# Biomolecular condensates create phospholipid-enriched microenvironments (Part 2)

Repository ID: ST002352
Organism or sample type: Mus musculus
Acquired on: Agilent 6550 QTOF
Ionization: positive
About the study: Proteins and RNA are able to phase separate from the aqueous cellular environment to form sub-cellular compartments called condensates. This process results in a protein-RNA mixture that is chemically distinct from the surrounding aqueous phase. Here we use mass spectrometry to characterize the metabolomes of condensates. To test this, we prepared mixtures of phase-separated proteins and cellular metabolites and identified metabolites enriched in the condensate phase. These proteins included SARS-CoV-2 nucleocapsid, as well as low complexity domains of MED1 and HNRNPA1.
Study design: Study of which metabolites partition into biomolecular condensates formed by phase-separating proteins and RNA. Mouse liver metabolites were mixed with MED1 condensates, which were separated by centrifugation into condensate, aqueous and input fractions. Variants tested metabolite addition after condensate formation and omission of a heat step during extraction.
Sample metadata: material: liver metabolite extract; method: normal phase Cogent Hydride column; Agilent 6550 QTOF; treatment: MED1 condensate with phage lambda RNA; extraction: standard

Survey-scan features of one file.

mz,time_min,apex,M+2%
267.2,1.45,8.0e4,-
256.2,1.45,6.6e4,-
353.3,1.45,5.2e4,-
272.2,1.45,4.2e4,-
398.2,1.45,4.0e4,-
338.3,1.47,1.4e7,3
226.2,1.47,1.9e6,-
675.7,1.47,1.7e6,12
228.2,1.47,1.4e6,-
244.2,1.47,6.2e5,-
208.2,1.47,2.7e5,-
209.2,1.47,2.3e5,-
771.6,1.47,1.4e5,-
444.4,1.47,1.3e5,-
399.2,1.47,1.3e5,-
191.1,1.47,1.1e5,-
173.1,1.47,9.4e4,-
211.2,1.47,7.1e4,-
193.2,1.47,6.4e4,-
321.3,1.47,6.4e4,-
163.1,1.47,5.7e4,-
242.2,1.47,5.3e4,-
181.1,1.47,4.6e4,-
424.3,1.47,4.3e4,-
95.1,1.47,4.1e4,-
310.3,1.49,3.0e5,14
242.2,1.49,1.1e5,-
673.7,1.49,6.8e4,-
369.3,1.49,5.0e4,-
200.2,1.49,3.9e4,-
370.3,1.49,3.7e4,-
352.3,1.50,1.9e6,-
354.3,1.50,7.2e5,5
415.2,1.50,8.8e4,-
410.4,1.50,6.1e4,-
212.2,1.50,4.9e4,-
387.2,1.52,5.9e5,4
404.2,1.52,2.7e5,-
388.2,1.52,1.5e5,-
412.4,1.52,6.5e4,-
445.3,1.52,4.9e4,-
432.2,1.52,4.5e4,-
266.2,1.52,3.9e4,-
336.3,1.53,2.2e6,-
334.3,1.53,1.4e5,-
348.3,1.53,1.0e5,-
371.3,1.53,8.2e4,-
319.3,1.53,7.4e4,-
324.3,1.53,4.6e4,-
326.3,1.53,4.5e4,-
333.3,1.53,4.0e4,-
368.3,1.55,2.7e5,-
384.3,1.55,7.3e4,-
308.3,1.55,5.9e4,-
448.4,1.55,5.6e4,-
370.3,1.57,4.5e5,10
386.3,1.57,1.2e5,-
400.3,1.57,7.4e4,-
296.3,1.57,7.3e4,-
394.4,1.58,2.2e5,-
350.3,1.58,2.1e5,-
256.2,1.58,1.3e5,-
377.3,1.58,7.2e4,-
492.4,1.58,5.9e4,-
420.3,1.58,4.5e4,-
297.3,1.58,3.9e4,-
402.3,1.58,3.9e4,-
372.3,1.60,2.6e5,-
280.3,1.60,5.7e4,-
255.2,1.60,4.5e4,-
386.3,1.62,1.7e5,-
193.2,1.62,5.9e4,-
458.3,1.62,4.3e4,-
384.0,1.62,4.2e4,-
89.1,1.62,4.1e4,-
355.0,1.62,3.9e4,-
229.2,1.63,1.8e5,-
382.0,1.63,9.4e4,-
420.3,1.63,8.5e4,-
211.2,1.63,7.3e4,-
254.2,1.63,4.9e4,-
401.2,1.63,4.2e4,-
466.4,1.63,4.1e4,-
283.1,1.63,4.0e4,-
536.4,1.63,4.0e4,-
286.2,1.63,3.7e4,-
438.4,1.65,4.0e5,-
272.2,1.65,4.3e4,-
251.0,1.67,4.7e5,-
352.3,1.67,4.5e5,-
214.2,1.67,1.4e5,-
334.3,1.67,8.7e4,-
424.4,1.67,8.0e4,-
552.5,1.67,6.5e4,-
654.3,1.67,6.0e4,-
388.3,1.67,5.9e4,-
518.4,1.67,4.9e4,-
279.1,1.67,4.8e4,-
258.2,1.67,4.2e4,-
181.0,1.68,2.2e5,-
